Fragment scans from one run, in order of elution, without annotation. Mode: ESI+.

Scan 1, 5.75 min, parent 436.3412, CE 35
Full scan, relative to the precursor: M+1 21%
391.043, int 999

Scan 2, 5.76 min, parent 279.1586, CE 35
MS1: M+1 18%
149.009, int 392
166.984, int 85
201.137, int 42
204.200, int 117
204.807, int 999
221.139, int 58
261.205, int 201

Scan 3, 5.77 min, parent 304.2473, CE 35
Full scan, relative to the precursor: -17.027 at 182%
112.861, int 53
258.215, int 74
258.881, int 93
262.873, int 999
263.990, int 48
280.817, int 156
286.074, int 416
286.951, int 418

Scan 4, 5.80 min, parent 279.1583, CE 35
148.974, int 290
166.932, int 65
204.800, int 999
221.187, int 42
232.971, int 54
236.974, int 65
261.146, int 137

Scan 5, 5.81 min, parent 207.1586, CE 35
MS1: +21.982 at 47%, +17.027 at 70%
89.002, int 206
132.953, int 531
145.035, int 320
150.998, int 999
189.041, int 217

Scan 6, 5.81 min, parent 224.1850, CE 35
178.012, int 99
182.971, int 999
200.775, int 43
206.013, int 75
207.076, int 981
208.010, int 98

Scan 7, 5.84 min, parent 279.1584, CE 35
148.946, int 253
167.026, int 117
204.879, int 999
232.968, int 50
238.118, int 47
243.201, int 53
251.150, int 40
261.074, int 172

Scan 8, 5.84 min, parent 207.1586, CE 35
88.896, int 267
132.942, int 503
145.100, int 313
150.958, int 999
161.021, int 42
178.972, int 48
189.091, int 252

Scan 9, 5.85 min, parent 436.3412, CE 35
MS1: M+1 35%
263.283, int 70
267.005, int 56
378.333, int 67
391.351, int 484
392.117, int 999
392.750, int 53
395.938, int 103
420.108, int 110

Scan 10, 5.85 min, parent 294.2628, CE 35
249.123, int 999
276.142, int 47

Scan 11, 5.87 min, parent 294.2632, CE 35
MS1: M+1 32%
248.988, int 999
252.916, int 54
275.942, int 48

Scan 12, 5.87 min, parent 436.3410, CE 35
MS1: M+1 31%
283.338, int 77
391.482, int 284
392.116, int 999
419.054, int 179
420.204, int 64

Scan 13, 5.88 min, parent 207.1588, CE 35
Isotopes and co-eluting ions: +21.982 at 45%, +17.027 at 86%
88.980, int 217
133.057, int 539
145.020, int 327
151.033, int 999
161.103, int 42
179.017, int 70
188.974, int 237

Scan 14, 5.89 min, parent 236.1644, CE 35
151.047, int 90
165.982, int 999

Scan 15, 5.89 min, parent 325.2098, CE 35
268.108, int 522
269.132, int 999

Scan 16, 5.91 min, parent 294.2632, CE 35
248.979, int 999
253.053, int 53

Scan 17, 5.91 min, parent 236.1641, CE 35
151.105, int 103
165.999, int 999

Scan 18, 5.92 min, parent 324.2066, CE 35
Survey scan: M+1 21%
268.202, int 638
269.154, int 999
307.092, int 52

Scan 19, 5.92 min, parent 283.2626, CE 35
89.000, int 113
95.083, int 85
109.075, int 106
122.983, int 55
125.019, int 51
133.096, int 228
134.989, int 66
137.036, int 54
151.103, int 47
155.144, int 53
165.097, int 59
177.064, int 248
195.115, int 107
213.175, int 75
223.272, int 41
237.035, int 120
241.099, int 139
242.087, int 92
247.297, int 321
255.021, int 52
265.232, int 999
267.182, int 65

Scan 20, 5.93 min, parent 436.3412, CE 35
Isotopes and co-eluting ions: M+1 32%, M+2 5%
166.812, int 42
260.317, int 46
331.652, int 42
392.162, int 999
396.847, int 46
409.194, int 41
419.244, int 194
420.161, int 59

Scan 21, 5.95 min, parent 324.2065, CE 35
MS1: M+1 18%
268.212, int 999

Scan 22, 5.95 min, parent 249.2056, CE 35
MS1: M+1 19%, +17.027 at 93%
100.969, int 54
117.020, int 130
172.993, int 999
174.969, int 99
231.049, int 148

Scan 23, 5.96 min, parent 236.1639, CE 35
151.040, int 106
166.087, int 999

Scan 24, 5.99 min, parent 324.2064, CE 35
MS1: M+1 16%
268.117, int 999

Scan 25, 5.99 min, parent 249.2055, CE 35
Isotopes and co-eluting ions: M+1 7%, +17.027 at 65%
100.906, int 65
114.886, int 386
116.997, int 161
172.965, int 999
174.879, int 108
231.092, int 117

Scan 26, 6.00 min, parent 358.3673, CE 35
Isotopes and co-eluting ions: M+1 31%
312.342, int 45
340.397, int 999

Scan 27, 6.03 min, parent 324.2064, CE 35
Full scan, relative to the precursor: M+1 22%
268.180, int 999

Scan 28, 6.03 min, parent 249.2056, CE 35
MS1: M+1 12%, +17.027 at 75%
100.890, int 54
116.957, int 113
172.976, int 999
175.033, int 70
203.093, int 43
231.047, int 138

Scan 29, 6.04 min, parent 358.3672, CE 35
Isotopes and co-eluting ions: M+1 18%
105.930, int 41
312.355, int 76
340.380, int 999

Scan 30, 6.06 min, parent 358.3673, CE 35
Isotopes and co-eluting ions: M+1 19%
312.314, int 49
314.387, int 57
340.420, int 999

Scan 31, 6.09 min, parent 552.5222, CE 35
265.795, int 120
270.145, int 61
296.344, int 71
315.886, int 125
331.094, int 61
370.884, int 66
409.339, int 214
438.943, int 204
454.996, int 76
481.028, int 66
489.657, int 198
505.798, int 223
510.619, int 265
516.335, int 141
532.892, int 160
534.590, int 563
535.317, int 999

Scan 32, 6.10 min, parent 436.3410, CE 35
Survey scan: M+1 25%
391.045, int 999

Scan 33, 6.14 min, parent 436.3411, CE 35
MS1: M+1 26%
390.937, int 999

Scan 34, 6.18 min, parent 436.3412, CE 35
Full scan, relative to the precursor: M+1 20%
148.986, int 46
390.307, int 111
391.065, int 999

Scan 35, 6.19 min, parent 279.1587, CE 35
148.994, int 328
167.063, int 67
204.758, int 999
233.106, int 93
237.218, int 58
261.213, int 186

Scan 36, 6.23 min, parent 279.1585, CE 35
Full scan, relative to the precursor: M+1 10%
148.961, int 242
166.954, int 60
204.791, int 999
219.184, int 41
237.061, int 50
243.212, int 51
251.146, int 48
261.163, int 151

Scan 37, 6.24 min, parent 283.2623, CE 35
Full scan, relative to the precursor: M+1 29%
88.925, int 142
95.003, int 128
96.913, int 57
109.115, int 91
120.953, int 114
123.043, int 114
133.069, int 201
135.085, int 136
137.005, int 54
149.111, int 116
163.113, int 52
177.037, int 258
185.090, int 61
191.086, int 52
213.085, int 114
225.070, int 68
241.069, int 191
241.986, int 109
247.238, int 564
265.142, int 999
266.102, int 72
267.124, int 90

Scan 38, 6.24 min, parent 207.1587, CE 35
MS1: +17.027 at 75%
88.974, int 254
133.074, int 503
145.076, int 339
151.074, int 999
160.979, int 42
179.095, int 63
189.126, int 230

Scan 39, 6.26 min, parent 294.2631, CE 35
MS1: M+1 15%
249.037, int 999

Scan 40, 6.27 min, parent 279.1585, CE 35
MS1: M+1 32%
149.032, int 247
166.948, int 133
204.851, int 999
221.201, int 44
233.075, int 49
260.974, int 140

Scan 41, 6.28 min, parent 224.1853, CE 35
165.136, int 43
177.994, int 50
182.904, int 999
200.934, int 54
206.164, int 64
207.006, int 718
208.056, int 121

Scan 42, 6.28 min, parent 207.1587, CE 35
89.002, int 201
132.951, int 499
145.085, int 374
146.994, int 57
151.015, int 999
161.163, int 52
164.968, int 54
189.068, int 240

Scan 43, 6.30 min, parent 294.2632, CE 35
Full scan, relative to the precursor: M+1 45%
248.962, int 999
252.864, int 51
276.081, int 44

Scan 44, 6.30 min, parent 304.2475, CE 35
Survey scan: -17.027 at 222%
198.761, int 46
218.896, int 97
223.832, int 42
246.909, int 59
257.845, int 140
258.950, int 123
261.204, int 59
262.976, int 999
263.887, int 111
269.146, int 138
276.853, int 95
280.171, int 43
280.798, int 78
283.303, int 41
286.139, int 382
286.989, int 686
292.048, int 85
294.760, int 90

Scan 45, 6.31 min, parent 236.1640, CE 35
151.072, int 88
166.106, int 999

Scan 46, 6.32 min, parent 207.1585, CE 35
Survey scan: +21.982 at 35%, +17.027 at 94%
89.059, int 237
133.069, int 448
145.067, int 370
147.067, int 45
151.039, int 999
189.043, int 235

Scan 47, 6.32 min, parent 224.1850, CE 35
182.832, int 947
200.830, int 42
206.146, int 68
207.062, int 999
208.098, int 81

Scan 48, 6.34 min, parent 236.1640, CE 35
150.944, int 91
166.030, int 999
221.075, int 40

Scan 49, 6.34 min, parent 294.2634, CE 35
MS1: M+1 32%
249.081, int 999
252.748, int 48

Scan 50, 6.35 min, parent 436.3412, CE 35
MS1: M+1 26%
148.998, int 49
390.890, int 277
392.058, int 999
396.669, int 44
419.249, int 145

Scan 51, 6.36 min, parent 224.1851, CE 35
178.106, int 72
182.822, int 999
207.076, int 703
208.089, int 112

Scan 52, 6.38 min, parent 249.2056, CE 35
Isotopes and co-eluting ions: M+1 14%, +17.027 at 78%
100.964, int 46
114.875, int 329
116.944, int 101
173.020, int 999
230.980, int 158

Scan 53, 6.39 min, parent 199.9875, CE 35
158.874, int 999

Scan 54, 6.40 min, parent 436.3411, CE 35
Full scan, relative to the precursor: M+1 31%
148.912, int 103
391.378, int 295
392.155, int 999
395.917, int 51
419.082, int 134

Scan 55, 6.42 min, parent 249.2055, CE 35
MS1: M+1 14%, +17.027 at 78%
100.943, int 49
114.873, int 305
116.875, int 123
172.959, int 999
174.993, int 74
203.010, int 44
230.948, int 111

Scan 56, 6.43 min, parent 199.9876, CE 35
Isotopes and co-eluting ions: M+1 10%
158.888, int 999

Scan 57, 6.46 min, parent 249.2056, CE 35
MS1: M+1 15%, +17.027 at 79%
100.883, int 47
114.922, int 359
117.000, int 162
172.989, int 999
175.132, int 49
193.001, int 43
203.123, int 48
231.177, int 134

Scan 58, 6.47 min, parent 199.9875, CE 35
158.905, int 999

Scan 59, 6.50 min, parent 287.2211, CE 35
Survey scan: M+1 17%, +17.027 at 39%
108.863, int 69
120.906, int 264
125.070, int 142
175.068, int 159
176.977, int 129
179.038, int 89
188.946, int 151
198.913, int 143
202.071, int 71
203.085, int 614
213.031, int 121
215.124, int 67
222.875, int 133
225.077, int 318
227.895, int 111
231.235, int 107
242.134, int 91
244.998, int 139
259.150, int 254
269.199, int 999
269.982, int 102
272.764, int 100

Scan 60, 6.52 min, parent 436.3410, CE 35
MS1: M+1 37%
157.059, int 52
166.916, int 41
230.949, int 55
299.099, int 43
303.288, int 80
339.067, int 88
364.270, int 79
378.062, int 69
391.345, int 396
392.003, int 999
395.785, int 43
409.738, int 50
419.290, int 219

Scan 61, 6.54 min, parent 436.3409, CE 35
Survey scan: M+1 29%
391.047, int 999

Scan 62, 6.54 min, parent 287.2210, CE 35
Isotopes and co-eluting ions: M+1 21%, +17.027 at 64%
123.105, int 108
124.920, int 151
149.013, int 97
160.841, int 115
174.999, int 325
187.159, int 48
188.826, int 129
198.987, int 44
202.918, int 257
219.223, int 47
222.943, int 142
224.853, int 182
228.868, int 102
231.089, int 128
241.150, int 153
242.291, int 53
244.924, int 59
245.915, int 140
251.192, int 74
268.338, int 617
269.293, int 999
270.225, int 150

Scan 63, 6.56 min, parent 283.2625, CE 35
95.041, int 198
108.966, int 58
111.110, int 60
121.046, int 45
123.103, int 122
133.010, int 203
135.153, int 112
137.098, int 90
149.006, int 110
150.948, int 46
163.032, int 70
177.044, int 193
213.089, int 104
237.022, int 84
239.086, int 70
241.168, int 166
242.034, int 78
247.279, int 355
255.170, int 72
265.204, int 999
267.097, int 47

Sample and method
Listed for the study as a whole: Petroselinum crispum, blank sample
Mass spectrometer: LTQ-FT (Thermo Fisher Scientific)
Sample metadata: organism: Petroselinum crispum; tissue: shoot; treatment: greenhouse grown, 15N labeled
Dataset: LC-MS analysis of parsley
Accession: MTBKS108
